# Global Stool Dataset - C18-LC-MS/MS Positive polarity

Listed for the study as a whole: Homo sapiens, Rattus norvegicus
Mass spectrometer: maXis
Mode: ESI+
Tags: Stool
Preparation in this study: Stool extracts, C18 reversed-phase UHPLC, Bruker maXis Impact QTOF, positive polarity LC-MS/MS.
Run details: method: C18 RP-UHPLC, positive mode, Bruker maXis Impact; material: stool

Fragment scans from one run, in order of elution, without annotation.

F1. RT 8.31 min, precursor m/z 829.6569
#peak_mz|Rel. Int.
149.1326|47
163.1505|35
201.1626|35
203.1794|54
215.1776|64
229.1958|41
243.2102|50
357.2779|311
358.2813|110
365.3192|54
383.3288|252
384.3324|99
401.3407|1000
402.3448|292
403.3455|34
419.3523|128
420.3588|46
449.2523|33

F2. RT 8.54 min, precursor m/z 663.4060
#peak_mz|Rel. Int.
97.0276|60
127.0365|122
165.0934|68
245.2269|75
331.1834|69
337.2767|88
364.7142|57
389.2534|54
408.1888|68
469.3613|76
485.3551|132
487.3766|1000
488.3781|399
489.3796|61
490.3827|63
492.2741|60
645.3949|76
661.4042|57

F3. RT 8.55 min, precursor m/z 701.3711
#peak_mz|Rel. Int.
213.0911|55
251.2032|76
279.2394|57
293.2041|76
297.1262|130
335.2159|71
355.1699|61
371.1867|79
391.2380|62
393.2579|66
417.1772|58
449.2689|60
483.3271|56
539.3173|108
540.3222|81
698.3821|57
699.3648|61
701.3697|1000

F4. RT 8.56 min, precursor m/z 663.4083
#peak_mz|Rel. Int.
171.0593|95
225.1897|91
227.1177|118
245.2339|93
263.2426|99
293.2111|127
299.1884|102
335.2220|180
336.2147|96
337.2335|240
353.1685|96
469.3656|148
486.3635|141
487.3748|1000
488.3784|414
510.2728|89
557.9946|114
663.4084|151

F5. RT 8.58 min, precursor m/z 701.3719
#peak_mz|Rel. Int.
214.1462|71
267.1859|119
289.1450|90
335.2173|80
362.2689|72
371.1922|122
391.2315|72
393.2589|83
403.2000|90
417.7092|70
433.2715|72
539.3243|113
570.3881|74
641.3762|72
655.8391|76
698.9126|70
699.3980|79
701.3720|1000

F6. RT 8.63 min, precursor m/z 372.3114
#peak_mz|Rel. Int.
51.9192|84
105.0715|120
123.1130|115
133.1049|149
135.0752|85
136.9367|79
137.0204|82
144.1005|386
144.1254|102
153.1344|103
179.1428|80
211.2070|154
223.1839|96
229.2141|134
308.2973|101
313.2391|438
314.2477|91
372.3128|1000

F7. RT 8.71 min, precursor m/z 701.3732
#peak_mz|Rel. Int.
136.9233|45
177.9476|59
195.9613|47
299.1424|39
327.1010|64
359.1181|40
362.2590|41
369.1951|46
391.2499|44
531.2834|68
539.3187|263
575.2757|73
593.2728|67
611.2971|53
612.2921|48
613.2788|40
698.3728|40
701.3713|1000

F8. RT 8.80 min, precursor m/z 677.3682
#peak_mz|Rel. Int.
112.9694|144
121.1010|203
136.1237|125
137.1368|135
147.1203|194
163.0706|135
172.9505|125
245.2288|294
263.2407|198
289.1674|161
337.2769|149
351.2093|135
363.3022|179
393.2523|172
463.1950|142
516.3273|162
542.2976|132
677.3688|1000

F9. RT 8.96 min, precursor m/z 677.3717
#peak_mz|Rel. Int.
136.9295|42
156.1027|27
233.1515|36
253.1043|37
257.0950|25
347.1707|64
349.1410|28
351.2814|32
356.2007|25
356.3471|24
386.6575|26
465.3531|32
499.4403|28
501.3531|30
502.3542|28
515.3176|129
516.3257|85
677.3713|1000

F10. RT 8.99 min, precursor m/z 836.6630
#peak_mz|Rel. Int.
97.0637|45
215.1863|46
257.2003|46
307.0698|45
313.2750|45
320.7227|52
339.8891|50
376.2420|50
471.1559|49
495.1453|53
509.2793|50
562.4221|44
582.8552|45
583.8694|78
596.3605|45
681.7621|49
724.7468|45
836.6619|1000

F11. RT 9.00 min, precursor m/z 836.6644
#peak_mz|Rel. Int.
123.1087|44
124.0832|44
218.0557|38
251.1963|38
329.0529|46
347.1705|38
361.1328|41
409.8254|38
531.3140|44
582.8502|169
583.8620|107
597.2415|47
659.4901|41
681.7607|49
709.7463|83
807.2138|38
833.4702|42
836.6635|1000

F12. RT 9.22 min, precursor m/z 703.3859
#peak_mz|Rel. Int.
140.0665|148
158.9993|130
167.1366|125
175.0821|125
179.1799|200
198.1941|132
285.1112|149
306.2899|135
380.1693|125
391.3896|144
419.1812|132
502.3052|123
541.4318|141
542.3317|132
573.2116|123
577.2734|127
626.1989|139
703.3886|1000

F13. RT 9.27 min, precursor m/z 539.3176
#peak_mz|Rel. Int.
136.1237|83
147.0821|171
157.1602|81
184.1011|89
185.1048|101
203.0584|84
203.1458|86
205.1542|134
230.1685|90
257.2673|81
259.2015|80
312.1883|111
315.1899|90
348.2698|90
429.3391|82
489.4295|90
494.2610|89
539.3190|1000

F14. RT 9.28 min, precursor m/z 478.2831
#peak_mz|Rel. Int.
109.1039|217
121.0631|255
125.0815|253
133.1025|172
147.1212|177
165.0914|892
215.0879|157
231.1889|162
308.2949|869
309.2951|277
321.1108|172
339.2843|279
398.2741|160
407.1929|201
475.2667|227
475.7779|300
476.3075|158
478.2825|1000

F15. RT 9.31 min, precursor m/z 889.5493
#peak_mz|Rel. Int.
109.1298|33
133.0850|69
135.1050|36
147.1163|31
251.1914|34
258.1924|38
267.0506|34
280.2285|32
349.0674|34
393.2595|36
420.8307|33
507.3292|33
554.2957|45
578.3146|35
660.4180|32
885.5938|35
886.6000|32
889.5520|1000

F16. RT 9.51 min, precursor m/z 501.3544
#peak_mz|Rel. Int.
119.0817|49
127.0522|47
168.1609|46
192.1020|46
195.0014|105
237.1476|49
239.1476|51
241.1529|50
261.9335|52
313.2737|50
321.2818|47
360.2188|50
445.2528|50
450.2850|51
469.3687|66
485.3289|47
499.3723|166
501.3540|1000

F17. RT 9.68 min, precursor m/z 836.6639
#peak_mz|Rel. Int.
104.1139|102
144.0777|129
177.1090|120
221.1452|128
242.9586|118
248.8656|125
279.2279|136
301.9810|108
332.2059|107
337.2408|107
343.1766|110
387.3323|117
442.2435|142
460.1662|113
461.3438|105
491.2338|110
693.1282|104
836.6578|1000

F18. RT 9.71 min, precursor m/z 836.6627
#peak_mz|Rel. Int.
146.0961|112
159.1048|97
188.1036|95
249.2204|94
265.1930|99
269.2318|112
270.0215|94
283.2685|101
332.1719|94
334.7163|121
335.1092|94
500.2852|95
582.2866|95
582.8619|109
660.3936|112
685.7439|99
819.5353|97
836.6615|1000

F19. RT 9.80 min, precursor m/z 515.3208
#peak_mz|Rel. Int.
121.1028|187
123.0424|131
133.0842|168
148.0413|126
154.1000|135
163.0629|120
165.1663|128
175.1216|126
175.1505|126
195.0168|155
200.1494|122
213.1114|118
225.1330|131
338.1871|122
340.2831|416
341.2927|177
397.7149|126
515.3192|1000

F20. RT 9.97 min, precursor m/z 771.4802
#peak_mz|Rel. Int.
133.0874|263
144.0775|129
182.2340|120
188.0979|124
199.1073|129
239.8119|122
275.1936|179
293.2369|143
302.1433|131
304.9138|137
325.0586|122
369.1893|131
389.2767|124
444.1642|119
476.6726|151
604.7823|120
641.0892|124
771.4833|1000

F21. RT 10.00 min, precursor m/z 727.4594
#peak_mz|Rel. Int.
133.1040|108
140.9903|121
147.1164|170
209.1228|126
284.9183|115
303.0631|113
365.2685|115
407.1170|121
413.0866|118
438.2105|137
458.2750|214
465.7519|133
531.1803|108
569.3015|113
617.3613|142
711.4648|115
725.5209|115
727.4576|1000

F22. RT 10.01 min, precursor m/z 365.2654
#peak_mz|Rel. Int.
98.9606|92
109.0997|87
125.0058|92
133.0978|126
135.1125|88
149.1364|141
155.0192|95
161.1329|129
185.0948|86
187.1537|100
201.1642|153
217.1990|98
235.1635|95
251.0844|91
282.0316|88
317.1902|103
321.2067|87
365.2636|1000

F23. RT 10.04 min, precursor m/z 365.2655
#peak_mz|Rel. Int.
116.1060|157
117.0664|105
121.0681|104
156.1026|128
180.1150|107
183.0641|145
187.1504|105
189.1216|105
189.1681|109
195.0056|117
201.1207|112
206.1333|107
236.0621|116
239.0737|123
272.0306|105
337.1934|112
341.2351|166
365.2655|1000

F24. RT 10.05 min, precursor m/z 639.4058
#peak_mz|Rel. Int.
124.0820|132
135.1120|120
149.0248|118
166.0897|150
171.0966|137
177.1200|123
191.1114|120
313.2662|188
341.2028|127
344.2638|129
355.2283|157
363.2526|174
365.2123|120
365.2649|361
387.2401|141
463.3014|121
504.4859|127
639.4096|1000

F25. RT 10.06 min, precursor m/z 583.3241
#peak_mz|Rel. Int.
83.8756|77
110.1059|68
111.1324|76
133.1060|66
141.1223|70
180.1007|377
285.2857|67
297.1211|85
299.1385|1000
301.1499|347
301.2008|79
302.1413|435
302.1814|68
303.1478|81
341.3054|82
343.1843|79
464.2170|298
502.1937|78

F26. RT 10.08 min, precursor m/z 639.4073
#peak_mz|Rel. Int.
97.1009|164
102.0675|164
117.0967|154
124.0854|143
133.0842|146
161.1335|162
178.1677|158
193.8473|183
215.1710|160
271.1301|222
298.1248|171
313.2729|202
323.2696|156
365.2628|451
366.2636|166
477.2245|150
636.3878|152
639.4043|1000

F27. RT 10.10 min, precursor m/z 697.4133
#peak_mz|Rel. Int.
109.0655|62
113.9666|65
144.0786|64
167.0903|65
184.0740|94
244.2091|61
250.1782|77
277.2353|64
279.2469|120
285.0844|61
286.1728|74
347.2947|92
411.2505|61
485.3963|81
552.0566|67
562.7328|79
639.3947|76
697.4108|1000

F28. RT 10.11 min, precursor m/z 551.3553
#peak_mz|Rel. Int.
99.0477|77
137.0970|78
137.1366|77
138.1425|84
143.0867|81
149.1324|78
153.0875|85
177.1607|115
199.0905|77
202.0181|78
203.0676|77
241.1899|97
317.2434|83
341.3097|91
348.0063|80
365.2743|84
549.3762|105
551.3566|1000

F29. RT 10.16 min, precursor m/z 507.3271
#peak_mz|Rel. Int.
97.1028|91
99.0457|98
107.0119|97
117.0751|90
135.1213|90
143.0677|101
183.1180|98
190.1810|110
218.0965|89
241.0418|91
315.2251|179
335.1954|102
337.2483|90
363.2659|107
375.2747|112
505.3014|111
505.3352|140
507.3298|1000

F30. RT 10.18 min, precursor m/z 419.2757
#peak_mz|Rel. Int.
155.0080|193
155.1900|104
161.1293|106
163.1429|110
164.9286|128
167.0773|202
207.1383|115
226.0942|111
245.2538|106
247.0751|118
293.1262|104
326.0448|142
327.0793|103
335.1792|163
339.2142|166
375.2766|101
385.3256|108
419.2762|1000
